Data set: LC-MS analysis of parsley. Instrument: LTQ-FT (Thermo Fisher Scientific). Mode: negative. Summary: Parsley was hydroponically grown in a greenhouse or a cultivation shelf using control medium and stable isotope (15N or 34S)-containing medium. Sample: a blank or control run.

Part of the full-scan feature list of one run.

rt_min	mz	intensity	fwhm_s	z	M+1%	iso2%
83.70	736.7034	1.3e3	44	-	-	-
83.70	613.9219	1.3e3	22	-	-	-
83.70	480.4633	1.3e3	41	-	-	-
83.70	409.2838	7.4e2	44	-	-	-
83.80	1104.9972	1.3e3	54	-	-	-
83.80	789.2937	7.8e2	44	-	-	-
83.80	920.8376	7.6e2	51	-	-	-
83.86	613.9099	1.6e3	38	-	-	-
83.86	480.4544	1.6e3	19	-	-	-
83.86	442.0226	9.3e2	47	-	-	-
83.91	650.0163	2.2e3	82	-	-	-
83.91	1381.2345	1.6e3	41	-	-	-
83.91	736.6757	1.3e3	54	-	-	-
83.91	850.0104	1.1e3	70	-	-	-
83.91	1227.7676	8.1e2	54	-	-	-
83.96	613.8996	1.3e3	54	-	-	-
84.01	315.2545	1.8e3	25	-	-	-
84.01	526.1937	1.5e3	38	-	-	-
84.01	636.4964	1.5e3	19	-	-	-
84.01	690.6341	1.2e3	63	-	-	-
84.01	480.4382	1.1e3	32	-	-	-
84.01	442.0053	9.0e2	32	-	-	-
84.01	552.5017	8.9e2	32	-	-	-
84.01	746.4960	7.4e2	13	-	-	-
84.07	581.5778	1.4e3	32	-	-	-
84.07	613.8875	1.1e3	38	-	-	-
84.07	480.4308	7.6e2	25	-	-	-
84.12	789.2996	7.9e2	26	-	-	-
84.12	607.3339	7.0e2	140	-	-	-
84.17	487.2901	7.9e2	64	-	-	-
84.23	739.5110	1.5e3	887	-	-	-
84.33	526.2215	1.7e3	48	-	-	-
84.33	581.6206	7.9e2	13	-	-	-
84.33	489.2779	7.6e2	149	-	-	-
84.39	650.0364	1.9e3	45	-	-	-
84.39	736.7001	1.3e3	48	-	-	-
84.39	552.5293	9.9e2	58	-	-	-
84.49	690.6586	1.2e3	38	-	-	-
84.49	850.0260	1.1e3	98	-	-	-
84.49	442.0242	9.7e2	45	-	-	-
